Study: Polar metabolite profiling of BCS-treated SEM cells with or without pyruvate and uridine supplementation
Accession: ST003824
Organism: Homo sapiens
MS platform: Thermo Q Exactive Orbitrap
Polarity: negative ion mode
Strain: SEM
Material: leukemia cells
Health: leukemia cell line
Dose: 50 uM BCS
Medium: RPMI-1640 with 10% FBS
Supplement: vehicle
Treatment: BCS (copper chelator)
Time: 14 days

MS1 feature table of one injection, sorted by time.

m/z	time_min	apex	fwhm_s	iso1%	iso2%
282.020	11.14	1.0e5	11	-	-
549.938	11.14	6.6e4	12	-	-
379.032	11.15	7.0e5	18	16	-
78.959	11.15	3.0e5	18	-	-
134.047	11.15	2.8e5	17	-	-
368.008	11.15	2.5e5	13	20	-
587.978	11.15	2.2e5	14	-	-
108.004	11.15	2.1e5	18	-	-
158.925	11.15	1.4e5	12	-	-
135.971	11.15	6.4e4	15	-	-
239.059	11.17	1.9e5	521	-	-
134.987	11.17	1.3e5	8	-	-
543.935	11.17	9.0e4	11	-	-
189.052	11.17	7.6e4	9	-	-
546.969	11.17	7.3e4	12	-	-
308.978	11.19	1.0e5	12	-	-
363.037	11.20	1.1e6	17	12	-
402.995	11.20	7.9e5	12	11	3
112.988	11.20	3.2e5	12	-	-
213.007	11.20	1.9e5	12	-	-
424.041	11.20	1.4e5	23	-	-
289.115	11.20	1.2e5	11	-	-
261.966	11.20	1.0e5	14	-	-
379.068	11.20	6.0e4	11	-	-
159.103	11.20	5.9e4	49	-	-
380.064	11.22	2.4e5	12	21	-
391.032	11.22	1.2e6	19	14	4
351.038	11.22	4.2e5	26	12	-
372.003	11.22	2.9e5	11	-	-
390.036	11.22	2.8e5	16	-	-
88.040	11.22	2.6e5	6	-	-
134.989	11.22	1.0e5	8	-	-
404.028	11.24	8.3e4	19	-	-
395.027	11.24	6.5e4	11	-	-
241.012	11.25	4.6e5	10	7	-
362.051	11.25	3.1e5	11	-	-
704.004	11.25	2.3e5	12	40	-
346.056	11.25	9.8e4	13	-	-
179.020	11.25	7.5e4	9	-	-
580.026	11.25	7.1e4	12	34	-
319.044	11.27	3.9e5	18	10	-
407.027	11.27	7.4e5	17	13	-
158.009	11.27	4.1e5	11	-	-
114.019	11.27	3.1e5	11	-	-
396.960	11.27	2.8e5	11	-	-
362.041	11.27	2.5e5	14	-	-
197.018	11.27	1.8e5	12	-	-
353.009	11.27	1.6e5	11	16	-
157.025	11.27	1.5e5	12	-	-
350.041	11.27	1.3e5	26	-	-
424.054	11.27	1.2e5	33	-	-
175.043	11.27	1.2e5	8	-	-
176.033	11.27	1.1e5	9	-	-
254.991	11.27	9.7e4	9	-	-
417.056	11.27	9.6e4	6	-	-
333.055	11.27	8.8e4	9	-	-
588.012	11.27	8.5e4	8	-	-
133.027	11.27	7.4e4	11	-	-
381.048	11.27	6.7e4	11	-	-
425.037	11.29	5.3e5	21	17	-
373.062	11.30	3.7e5	8	16	-
405.040	11.30	2.7e5	10	21	-
132.025	11.30	1.6e5	6	-	-
351.080	11.30	1.1e5	6	-	-
536.068	11.30	6.8e4	9	-	-
117.056	11.30	6.2e4	30	-	-
389.036	11.30	6.0e4	6	-	-
131.990	11.30	5.9e4	8	-	-
135.025	11.32	2.0e5	8	-	-
422.038	11.32	1.4e5	14	-	-
371.066	11.32	1.2e5	343	-	-
259.022	11.32	1.1e5	9	-	-
294.995	11.32	7.4e4	12	-	-
326.974	11.32	7.4e4	12	-	-
153.990	11.35	8.9e4	37	-	-
388.966	11.35	8.7e4	26	-	-
367.063	11.35	8.4e4	12	-	-
131.071	11.35	6.3e4	32	-	-
341.073	11.38	8.5e4	20	-	-
87.009	11.40	3.2e5	27	-	-
108.003	11.40	2.2e5	15	-	-
578.960	11.40	1.7e5	17	28	20
146.025	11.40	8.2e4	56	-	-
118.998	11.43	8.8e5	6	-	-
154.975	11.43	3.4e5	11	-	-
88.988	11.43	3.0e5	9	-	-
197.977	11.43	2.9e5	31	-	-
335.006	11.43	2.1e5	8	-	-
206.030	11.43	1.1e5	15	-	-
334.010	11.43	6.7e4	6	-	-
303.083	11.45	1.1e6	8	14	2
285.073	11.45	4.1e5	10	14	2
112.988	11.45	2.4e5	6	-	-
468.066	11.45	1.7e5	9	-	-
362.997	11.45	1.3e5	9	-	-
184.986	11.45	1.1e5	17	-	-
197.913	11.45	9.9e4	18	-	-
235.046	11.45	9.1e4	6	-	-
87.009	11.48	3.5e5	5	-	-
245.030	11.48	9.6e4	8	-	-
239.003	11.48	9.3e4	32	-	-
381.981	11.48	7.4e4	6	-	-
257.030	11.48	6.6e4	12	-	-
533.086	11.50	7.1e4	9	-	-
149.009	11.50	3.2e5	12	-	-
197.999	11.50	1.0e5	31	-	-
175.016	11.50	7.9e4	14	-	-
365.036	11.50	6.6e4	17	-	-
154.996	11.50	6.4e4	17	-	-
135.971	11.50	6.3e4	17	-	-
402.011	11.53	2.7e5	11	-	-
145.014	11.53	2.6e5	76	-	-
115.040	11.53	2.3e5	49	-	-
425.073	11.53	1.0e5	20	-	-
201.113	11.53	8.0e4	87	-	-
335.043	11.55	2.2e5	13	16	-
112.988	11.55	2.2e5	5	-	-
408.059	11.55	1.4e5	35	-	-
334.046	11.55	8.4e4	8	-	-
426.069	11.58	4.4e5	18	-	-
367.052	11.58	2.6e5	21	-	-
257.981	11.58	9.6e4	3	-	-
130.023	11.58	8.6e4	60	-	-
192.023	11.58	8.5e4	20	-	-
133.087	11.58	6.4e4	12	-	-
170.008	11.58	6.1e4	54	-	-
87.009	11.61	3.7e5	9	-	-
168.981	11.61	1.7e5	12	-	-
210.992	11.61	6.4e4	9	-	-
197.977	11.63	3.1e5	18	-	-
175.017	11.63	8.5e4	11	-	-
126.019	11.63	7.9e4	25	-	-
277.056	11.63	7.6e4	16	-	-
385.062	11.65	1.2e5	13	-	-
147.030	11.66	8.2e5	77	6	-
197.913	11.66	1.2e5	15	-	-
279.036	11.66	8.9e4	10	-	-
259.022	11.68	6.1e4	10	-	-
197.994	11.68	2.5e5	44	-	-
643.119	11.68	2.1e5	12	-	-
112.012	11.68	5.9e4	21	-	-
312.007	11.70	3.2e5	14	-	-
313.004	11.71	1.2e6	15	7	3
390.981	11.71	7.3e5	14	14	-
106.996	11.71	7.3e5	96	-	-
87.009	11.71	4.0e5	8	-	-
267.035	11.71	3.6e5	13	9	5
112.988	11.71	3.2e5	5	-	-
389.985	11.71	1.8e5	14	-	-
175.031	11.71	7.8e4	12	-	-
744.086	11.71	7.5e4	12	-	-
439.034	11.71	6.5e4	8	-	-
175.017	11.73	7.9e4	12	-	-
185.986	11.73	7.2e4	15	-	-
441.050	11.76	1.6e5	8	12	-
468.958	11.76	1.2e5	14	27	-
427.053	11.78	3.5e5	8	15	-
409.099	11.78	1.3e5	13	19	-
392.052	11.78	6.7e4	12	-	-
75.009	11.79	7.6e5	57	-	-
265.020	11.79	5.6e5	18	9	-
393.048	11.79	3.4e5	9	-	-
177.029	11.79	2.0e5	41	-	-
100.988	11.79	1.7e5	14	-	-
426.056	11.79	6.8e4	9	-	-
220.939	11.81	8.9e5	9	-	-
321.008	11.81	2.4e5	11	-	-
277.018	11.81	9.9e4	10	-	-
929.301	11.81	5.9e4	12	-	-
307.011	11.83	4.6e5	8	12	-
273.006	11.83	1.9e5	12	-	-
306.015	11.83	8.4e4	8	-	-
210.972	11.84	8.0e5	12	-	-
99.009	11.84	4.2e5	352	-	-
112.988	11.84	2.3e5	8	-	-
148.955	11.84	2.2e5	11	-	-
298.917	11.84	2.0e5	7	11	-
348.917	11.84	1.1e5	9	-	-
432.985	11.84	9.6e4	9	-	-
128.968	11.84	8.8e4	12	-	-
134.047	11.84	6.2e4	14	-	-
287.953	11.86	2.8e5	12	-	-
288.949	11.86	1.4e6	11	-	-
200.965	11.86	3.7e5	11	-	-
270.939	11.86	2.8e5	11	-	-
110.970	11.86	2.5e5	14	-	-
209.976	11.86	2.1e5	12	-	-
366.927	11.86	2.1e5	13	-	-
290.947	11.86	1.7e5	9	9	-
281.015	11.86	1.5e5	20	-	-
90.992	11.86	1.3e5	11	-	-
312.943	11.86	1.2e5	8	-	-
289.949	11.86	1.1e5	11	-	-
132.995	11.86	8.4e4	11	-	-
173.082	11.86	7.9e4	57	-	-
269.942	11.86	6.6e4	13	-	-
365.931	11.86	5.9e4	11	-	-
166.975	11.86	5.9e4	8	-	-
257.981	11.88	8.7e4	3	-	-
588.076	11.89	3.2e5	11	22	9
